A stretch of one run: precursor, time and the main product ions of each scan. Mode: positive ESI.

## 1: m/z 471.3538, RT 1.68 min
++++ 50-100%: 114.0916, 228.1592, 227.1752, 358.2693. +++ 20-50%: 245.1857, 471.3539, 209.1646, 453.3432, 341.2417, 340.2589, 322.2486, 137.0597, 96.0811. ++ 5-20%: 151.0753, 454.3299, 177.0546, 132.1019, 64.0259, 123.0440, 226.1910, 113.1076, 359.2740.

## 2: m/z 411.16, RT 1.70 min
++++ 50-100%: 179.0703, 187.0751, 139.0391, 123.0444, 133.0649, 137.0599, 111.0443, 161.0597, 163.0752, 175.0757, 64.0788, 97.0650, 189.0547, 95.0497, 145.0648, 135.0804, 251.1071, 191.0699. +++ 20-50%: 255.1019, 121.0649, 83.0495, 193.0857.

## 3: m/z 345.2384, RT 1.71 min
++++ 50-100%: 114.0916, 228.1593. +++ 20-50%: 327.2276. ++ 5-20%: 132.1020, 245.1859, 227.1753, 96.0812, 229.1627. + 0-5%: 115.0948, 328.2310, 137.0597, 115.0756, 55.0549, 69.0704, 214.1439, 101.0601.

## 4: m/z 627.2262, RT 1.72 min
++++ 50-100%: 627.2260, 537.1943. +++ 20-50%: 567.2051, 465.1730. ++ 5-20%: 507.1837, 538.1976, 447.1623, 609.2143, 568.2076. + 0-5%: 466.1754, 84.0450, 327.1557, 508.1845, 65.0260, 448.1647.

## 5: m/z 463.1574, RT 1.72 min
++++ 50-100%: 463.1573. ++ 5-20%: 63.9477, 419.1692, 387.1402. + 0-5%: 167.0340, 63.9441, 431.1292, 420.1722, 401.1588, 205.0479, 445.1378, 91.9541, 152.9625.

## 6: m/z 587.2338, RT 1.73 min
++++ 50-100%: 133.0650, 109.0288, 109.0652, 97.0289, 187.0755. +++ 20-50%: 221.0802, 81.0340, 193.0863, 207.1006, 165.0915, 89.0600, 191.0705, 189.0544, 111.0442, 149.0959, 127.0390, 69.0704, 85.0288, 97.0651, 205.0858, 69.0340, 147.0802.

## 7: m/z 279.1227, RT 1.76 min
++++ 50-100%: 159.1167, 187.1116, 215.1066. +++ 20-50%: 237.0754, 149.0232, 173.0960, 145.1011, 279.1230, 169.1011, 171.1166, 197.0959, 143.0854, 175.1115, 119.0857. ++ 5-20%: 233.1167, 261.1116, 205.1220, 243.1015, 219.1014, 191.1064, 105.0700, 165.0908.

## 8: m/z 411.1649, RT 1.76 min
++++ 50-100%: 123.0443, 229.0855, 201.0910, 95.0495, 187.0748, 163.0751, 159.0802, 173.0958, 183.0804, 111.0442, 215.0698, 275.0915, 145.1010, 257.0800, 137.0592, 185.0954. +++ 20-50%: 133.0643, 211.0749, 269.1162, 139.0391, 147.0805, 251.1067.

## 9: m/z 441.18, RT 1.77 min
++++ 50-100%: 59.0498, 89.0601, 123.0441, 159.0800, 111.0444, 243.1011, 225.0903, 63.9906, 267.1016, 187.0750, 223.1115, 71.0498. +++ 20-50%: 239.1064, 251.1059, 197.0955, 195.1163, 199.1121, 139.0392, 175.0751, 201.0909, 271.0598, 161.0597.

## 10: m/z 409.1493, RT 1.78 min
++++ 50-100%: 185.0960, 157.1011, 173.0960, 161.0596, 229.0857, 201.0908, 211.0754, 213.0908, 111.0443. +++ 20-50%: 135.0440, 225.0911, 267.1014, 183.0803, 253.0856, 123.0442, 69.0341, 153.0546, 295.0962, 257.0805, 95.0495, 211.1112, 231.1011.

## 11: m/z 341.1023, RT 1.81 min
++++ 50-100%: 251.1066, 249.0912, 279.1016, 277.0861, 237.0907, 267.1017, 295.0967. +++ 20-50%: 221.0960, 223.1117, 55.0186, 239.1068, 253.0858, 235.0751, 225.0910, 236.0830, 209.0961, 233.0962, 161.0598, 193.1011, 208.0885, 211.1119, 114.0917.

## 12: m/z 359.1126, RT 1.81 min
++++ 50-100%: 83.0134, 145.0649, 161.0599, 111.0081, 187.0758, 299.0916, 111.0445. +++ 20-50%: 267.1017, 135.0441, 231.0652, 173.0599, 217.0496, 249.0912, 185.0962, 69.0342, 295.0969, 203.0703, 239.1065, 123.0443, 95.0497, 221.0962, 211.1120.

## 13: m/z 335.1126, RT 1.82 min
++++ 50-100%: 201.0547, 225.0911, 197.0960, 137.0598, 177.0546, 173.0596, 243.1017, 253.0858. +++ 20-50%: 95.0497, 209.0960, 181.1012, 165.0548, 199.1120, 64.0569, 145.0650, 169.1015, 123.0442, 133.0650, 111.0443, 166.0779, 217.0497, 69.0340.

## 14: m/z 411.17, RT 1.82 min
++++ 50-100%: 201.0911, 173.0963, 111.0443, 185.0960, 229.0864, 159.0805, 161.0600, 163.0753, 69.0341, 186.0995, 157.1014, 64.0654, 95.0495, 135.0806, 247.0964, 183.0804. +++ 20-50%: 135.0441, 269.1163, 121.0649, 158.1043, 147.0803, 230.0889.

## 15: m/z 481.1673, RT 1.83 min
++++ 50-100%: 481.1651. + 0-5%: 463.1544, 321.0932, 453.1706, 167.0698, 177.0537, 343.1533, 123.0432, 229.9270, 301.1042, 464.1564.

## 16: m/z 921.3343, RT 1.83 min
++++ 50-100%: 481.1669. ++ 5-20%: 482.1703, 463.1561. + 0-5%: 464.1597.

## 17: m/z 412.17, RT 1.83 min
++++ 50-100%: 114.0914, 201.0908, 159.0800, 111.0441, 163.0750, 173.0957, 69.0340, 229.0855, 135.0801, 121.0646, 95.0493, 161.0593, 185.0957, 137.0594. +++ 20-50%: 147.0799, 247.0958, 157.1011, 161.0957, 187.0753, 223.1118, 153.0545, 183.0800.

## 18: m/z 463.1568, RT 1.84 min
++++ 50-100%: 463.1570. ++ 5-20%: 419.1661, 387.1423. + 0-5%: 431.1284, 301.0680, 421.8044, 107.1393, 397.2262, 256.1772, 381.1695, 71.8833, 65.0457.

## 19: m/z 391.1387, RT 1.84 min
++++ 50-100%: 149.0233, 203.0701, 111.0443, 127.0390, 189.0910, 69.0341, 157.0647, 267.1007, 99.0445, 239.1068. +++ 20-50%: 159.0803, 187.0753, 175.0753, 145.0649, 223.1122, 173.0595, 295.0962, 211.1109, 185.0597, 161.0596, 95.0496, 199.0755.

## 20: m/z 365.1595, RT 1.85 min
++++ 50-100%: 71.0497, 135.0805, 163.0753, 69.0341, 109.0650, 105.0702, 159.0802, 173.0963, 147.0802. +++ 20-50%: 119.0857, 161.0960, 145.1011, 151.0754, 143.0854, 111.0442, 169.1011, 131.0856, 145.0648, 195.1013, 157.1012, 175.0755, 95.0496.

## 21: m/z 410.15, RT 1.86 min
++++ 50-100%: 201.0909, 173.0960, 111.0443, 229.0858, 185.0960, 159.0803, 69.0341, 161.0596, 163.0753, 157.1011, 135.0804, 95.0495, 183.0803, 187.0753, 137.0597, 121.0649, 247.0963. +++ 20-50%: 241.1218, 213.0911, 223.1123, 175.0753, 269.1170.

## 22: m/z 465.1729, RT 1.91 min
++++ 50-100%: 465.1728. +++ 20-50%: 446.2622. ++ 5-20%: 447.2648, 64.0938, 153.0181. + 0-5%: 319.0450, 154.0215, 448.2694, 447.1654.

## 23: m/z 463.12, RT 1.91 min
++++ 50-100%: 153.0182, 446.2622. +++ 20-50%: 275.0912. ++ 5-20%: 247.0964, 232.0728, 154.0217. + 0-5%: 221.0806, 293.1010, 59.0499, 204.0783, 276.0952, 217.0494, 278.0789, 249.0760, 244.0729, 216.0778, 260.0682, 236.0680.

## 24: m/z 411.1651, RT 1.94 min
++++ 50-100%: 137.0597, 114.0915, 121.0649, 59.0498, 233.0793, 109.0649, 227.1068, 161.0596, 241.1226, 185.0958, 193.0855, 159.0803, 97.0653. +++ 20-50%: 155.0703, 187.0753, 199.0746, 269.1155, 255.1019, 125.0597, 223.1107, 251.1049, 95.0494.

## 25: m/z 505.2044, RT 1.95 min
++++ 50-100%: 205.0471. ++ 5-20%: 505.2047, 293.0993, 307.1151, 206.0506, 217.0837. + 0-5%: 204.0758, 249.0742.

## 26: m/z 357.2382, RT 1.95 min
++++ 50-100%: 114.0915. +++ 20-50%: 228.1591, 85.0652, 208.1330. ++ 5-20%: 113.0599, 132.1018, 96.0811, 227.1750, 245.1856, 190.1225. + 0-5%: 115.0949, 207.1490, 69.0704, 115.0755, 229.1626, 113.1074, 112.0759, 166.1227.

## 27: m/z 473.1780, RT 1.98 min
++++ 50-100%: 398.1326, 473.1775, 114.0915. +++ 20-50%: 368.1229, 167.0704, 228.1589. ++ 5-20%: 380.1242, 399.1361, 349.1022, 189.0524, 311.0909, 367.1138, 383.1081, 369.1279, 245.1856, 443.1668. + 0-5%: 115.0954, 181.0500, 365.0998, 341.2419, 89.0601, 209.1629.

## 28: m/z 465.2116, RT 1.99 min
++++ 50-100%: 189.0908, 161.0596. +++ 20-50%: 207.1014. ++ 5-20%: 167.0702, 161.0959, 190.0941, 181.0856, 163.0750, 175.0752, 162.0627. + 0-5%: 208.1048, 191.0700, 114.0914, 285.1120, 219.1011, 151.0754, 303.0497, 157.0648, 153.0541, 155.0701, 107.0493, 283.0958.

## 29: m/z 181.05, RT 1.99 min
++++ 50-100%: 181.0494. ++ 5-20%: 153.0545, 171.0649, 65.0392, 85.0288, 148.0517, 110.0364, 93.0338, 67.0548, 125.0598. + 0-5%: 97.0651, 142.0260, 82.0417, 138.0311, 111.0444, 137.0596, 95.0496, 149.0599, 69.0340, 121.0649, 154.0575, 84.9601.

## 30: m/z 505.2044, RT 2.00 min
++++ 50-100%: 205.0470. ++ 5-20%: 505.2035, 293.0989, 307.1149, 206.0501, 217.0839. + 0-5%: 249.0736, 430.1603, 204.0749.

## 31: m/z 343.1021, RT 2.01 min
++++ 50-100%: 181.0494. ++ 5-20%: 81.0340, 140.0468, 182.0527, 109.0287, 114.0915, 155.0701, 69.0341, 85.0288. + 0-5%: 123.0443, 97.0288, 153.0548, 199.0606.

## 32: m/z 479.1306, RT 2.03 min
++++ 50-100%: 460.2775. +++ 20-50%: 461.2798. ++ 5-20%: 462.2847.

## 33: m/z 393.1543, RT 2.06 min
++++ 50-100%: 147.0805, 193.0858, 231.1017, 185.0961, 213.0912. +++ 20-50%: 301.1074, 121.0650, 203.1067, 125.0600, 157.1012, 153.0547, 97.0652, 173.0599, 137.0598, 189.0912, 95.0496, 135.0442, 161.0596, 145.0649, 169.1016. ++ 5-20%: 175.0755, 187.1117.

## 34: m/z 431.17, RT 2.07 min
++++ 50-100%: 204.0756, 431.1673. +++ 20-50%: 64.0263. ++ 5-20%: 114.0918, 205.0795, 189.0524, 64.0287. + 0-5%: 203.0676, 219.0629, 145.0646, 341.9328, 205.0472, 95.0498, 318.3162, 402.7514, 123.0431.

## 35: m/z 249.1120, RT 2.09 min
++++ 50-100%: 249.1119, 159.0803, 187.0752. +++ 20-50%: 204.0779, 131.0856, 189.0909, 161.0960, 129.0700, 231.1015. ++ 5-20%: 171.0803, 157.0647, 216.0783, 143.0856, 160.0838, 199.0750, 188.0794, 170.0720, 145.0648, 173.0596, 203.0701, 169.0760, 205.0836.

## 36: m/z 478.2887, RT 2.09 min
++++ 50-100%: 460.2777. +++ 20-50%: 478.2886, 461.2806. ++ 5-20%: 378.2358.

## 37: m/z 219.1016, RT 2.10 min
++++ 50-100%: 189.0908. +++ 20-50%: 174.0674, 219.1013, 201.0908, 159.0803, 131.0856. ++ 5-20%: 157.0647, 141.0698, 175.0747, 169.0644, 129.0699, 190.0942, 186.0675, 158.0724, 170.0722, 191.1064. + 0-5%: 202.0941, 160.0518, 161.0959, 187.0745, 188.0827, 137.0595.

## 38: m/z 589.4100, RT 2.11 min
++++ 50-100%: 589.4124. + 0-5%: 64.2090, 139.0388.

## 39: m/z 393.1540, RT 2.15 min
++++ 50-100%: 147.0803, 185.0960, 125.0598, 193.0857, 213.0910, 121.0649, 137.0595. +++ 20-50%: 231.1009, 157.1010, 95.0495, 97.0651, 149.0597, 171.0802, 203.1065, 145.0647, 143.0855, 153.0546, 199.1118, 135.0440, 169.1010, 109.0650, 105.0702.

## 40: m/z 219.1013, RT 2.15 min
++++ 50-100%: 189.0908. +++ 20-50%: 174.0674, 219.1013, 201.0908, 159.0803, 131.0855. ++ 5-20%: 157.0647, 141.0697, 169.0645, 129.0699, 175.0747, 186.0674, 190.0941, 158.0726, 191.1065, 170.0721, 202.0943. + 0-5%: 161.0960, 132.0889, 160.0834, 163.0752, 160.0517.

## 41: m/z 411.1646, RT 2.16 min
++++ 50-100%: 147.0804, 193.0858, 213.0909, 231.1012, 185.0963. +++ 20-50%: 125.0597, 137.0596, 95.0495, 121.0649, 203.1067, 97.0652, 133.0648, 153.0544, 161.0601, 123.0443, 173.0598, 169.1010, 135.1167, 157.1010, 175.0752, 105.0701, 109.0649.

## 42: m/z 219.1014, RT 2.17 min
++++ 50-100%: 189.0909, 174.0674. +++ 20-50%: 201.0909, 219.1014, 131.0856, 159.0804, 190.0942. ++ 5-20%: 157.0647, 175.0736, 141.0698, 129.0700, 169.0645, 186.0675, 202.0942, 158.0721, 170.0713, 160.0836, 132.0888, 191.1081. + 0-5%: 142.0730, 161.0962, 203.1078.

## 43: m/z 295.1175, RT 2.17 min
++++ 50-100%: 161.0960, 143.0855. +++ 20-50%: 189.0909, 133.1012, 147.0803, 105.0702, 145.1011, 119.0857, 121.1012, 149.0597, 171.0802, 71.0133, 174.0676. ++ 5-20%: 107.0857, 121.0647, 117.0702, 199.0753, 146.0728, 69.0341, 159.0802, 128.0621, 95.0497.

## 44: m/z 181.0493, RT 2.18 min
++++ 50-100%: 181.0494. +++ 20-50%: 153.0545. ++ 5-20%: 171.0650, 65.0392, 85.0288, 110.0365, 125.0598, 93.0338, 97.0652, 67.0548. + 0-5%: 138.0311, 82.0418, 142.0259, 95.0495, 111.0447, 108.0209, 154.0581, 69.0341, 79.0547, 172.0681, 69.0703, 121.0650.

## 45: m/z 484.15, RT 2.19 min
++++ 50-100%: 181.0495. ++ 5-20%: 182.0529, 141.0546. + 0-5%: 81.0339, 155.0701, 64.0229, 140.0469, 114.0915, 165.0545, 109.0287, 199.0599, 85.0289.

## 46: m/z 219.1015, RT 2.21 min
++++ 50-100%: 189.0908. +++ 20-50%: 174.0674, 219.1014, 201.0908, 159.0803, 131.0855. ++ 5-20%: 157.0647, 141.0698, 169.0644, 175.0750, 129.0699, 190.0943, 186.0674, 158.0726, 191.1068, 170.0719, 202.0938. + 0-5%: 188.0830, 134.9564, 137.0597, 161.0959, 160.0835.

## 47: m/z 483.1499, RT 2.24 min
++++ 50-100%: 137.0234. ++ 5-20%: 151.0390, 155.0339, 181.0497, 184.0729, 169.0495, 64.0727, 81.0340, 109.0289, 114.0916, 185.0807, 138.0269. + 0-5%: 111.0446, 281.0653, 97.0288, 85.0288, 153.0547, 69.0339, 170.0550, 64.0686.

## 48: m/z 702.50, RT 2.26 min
++++ 50-100%: 701.4932, 702.4962.

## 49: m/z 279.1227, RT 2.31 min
++++ 50-100%: 159.1168, 187.1115. +++ 20-50%: 215.1066, 237.0755, 221.0808, 145.1012, 173.0960, 171.1167, 181.0495, 279.1225, 261.1120, 175.1116, 197.0957, 233.1171, 143.0854, 169.1009. ++ 5-20%: 149.0233, 119.0857, 243.1012, 219.1016, 157.1014, 105.0701.

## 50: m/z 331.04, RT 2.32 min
++++ 50-100%: 299.0183, 331.0444, 316.0210. ++ 5-20%: 271.0236, 300.0223, 114.0914, 285.0754, 317.0246, 253.0860. + 0-5%: 255.0646, 97.0650, 315.0851, 225.0896, 300.9964, 253.0130.

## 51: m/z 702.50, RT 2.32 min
++++ 50-100%: 702.4965. + 0-5%: 64.4557.

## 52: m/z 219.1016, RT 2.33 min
++++ 50-100%: 189.0909. +++ 20-50%: 219.1013, 174.0675, 201.0909, 159.0804, 131.0856. ++ 5-20%: 157.0647, 141.0698, 175.0749, 169.0645, 186.0674, 129.0699, 190.0941, 158.0725, 191.1063, 170.0722, 202.0943, 63.9420. + 0-5%: 187.0742, 160.0837, 134.9559, 131.0491.

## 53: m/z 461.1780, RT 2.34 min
++++ 50-100%: 234.0860. +++ 20-50%: 114.0916. ++ 5-20%: 235.0898, 219.0625, 461.1781, 228.1594, 209.1646, 181.0492. + 0-5%: 189.0522, 322.2497, 96.0811, 227.1746, 226.1906.

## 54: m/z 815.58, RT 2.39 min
++++ 50-100%: 814.5759, 815.5792. + 0-5%: 815.7401.

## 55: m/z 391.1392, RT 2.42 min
++++ 50-100%: 359.1126, 189.0547. +++ 20-50%: 83.0133, 97.0288, 267.1014, 177.0547, 239.1069, 161.0597, 95.0496, 69.0341, 185.0960, 109.0652, 225.0912, 197.0962, 97.0652, 121.0651, 149.0234, 201.0912, 111.0080, 373.1281, 295.0963, 223.1114.

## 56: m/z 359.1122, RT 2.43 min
++++ 50-100%: 359.1121. +++ 20-50%: 189.0545, 97.0287, 83.0132. ++ 5-20%: 177.0545, 97.0651, 95.0494, 239.1064, 109.0650, 69.0341, 267.1013, 201.0909, 161.0596, 81.0703, 121.0649, 149.0595, 165.0546, 205.0493, 211.1115, 197.0957, 201.0544, 199.0752.

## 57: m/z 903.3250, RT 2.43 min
++++ 50-100%: 463.1570. +++ 20-50%: 445.1466. ++ 5-20%: 464.1604, 355.1146. + 0-5%: 185.0419, 401.1586, 446.1495, 419.1671, 301.1049.

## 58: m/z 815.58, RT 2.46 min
++++ 50-100%: 815.5805. + 0-5%: 65.9367, 688.1938, 385.0728, 163.8295, 139.0389.

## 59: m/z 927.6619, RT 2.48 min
++++ 50-100%: 927.6611. + 0-5%: 64.6270.

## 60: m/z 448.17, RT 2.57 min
++++ 50-100%: 448.1657. +++ 20-50%: 403.1725. ++ 5-20%: 404.1755, 371.1463, 415.1352, 372.1501. + 0-5%: 114.0915, 416.1402, 385.1621, 405.1774, 293.0984, 327.1577.

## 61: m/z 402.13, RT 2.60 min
++++ 50-100%: 153.0181. ++ 5-20%: 154.0214, 114.0915. + 0-5%: 249.1116, 231.1014.

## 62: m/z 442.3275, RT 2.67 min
++++ 50-100%: 114.0915. +++ 20-50%: 228.1590. ++ 5-20%: 341.2422, 245.1855, 227.1749, 358.2693. + 0-5%: 209.1645, 115.0948, 340.2590, 132.1018, 96.0811, 197.1646, 229.1624, 113.1075, 115.0755, 226.1910, 342.2462.

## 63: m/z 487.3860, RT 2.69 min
++++ 50-100%: 114.0918. +++ 20-50%: 228.1598. ++ 5-20%: 341.2432, 245.1860, 227.1759, 209.1654, 358.2701, 96.0817. + 0-5%: 115.0953, 340.2599, 322.2487, 229.1629, 342.2466, 310.2502, 132.1022.

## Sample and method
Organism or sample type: Euphorbiaceae
Instrument: Q-Exactive Plus
Preparation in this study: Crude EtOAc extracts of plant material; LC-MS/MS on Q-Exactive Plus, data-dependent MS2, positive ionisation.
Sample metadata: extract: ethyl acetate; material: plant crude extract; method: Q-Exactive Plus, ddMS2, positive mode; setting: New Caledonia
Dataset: New Caledonian Euphorbiaceae part2
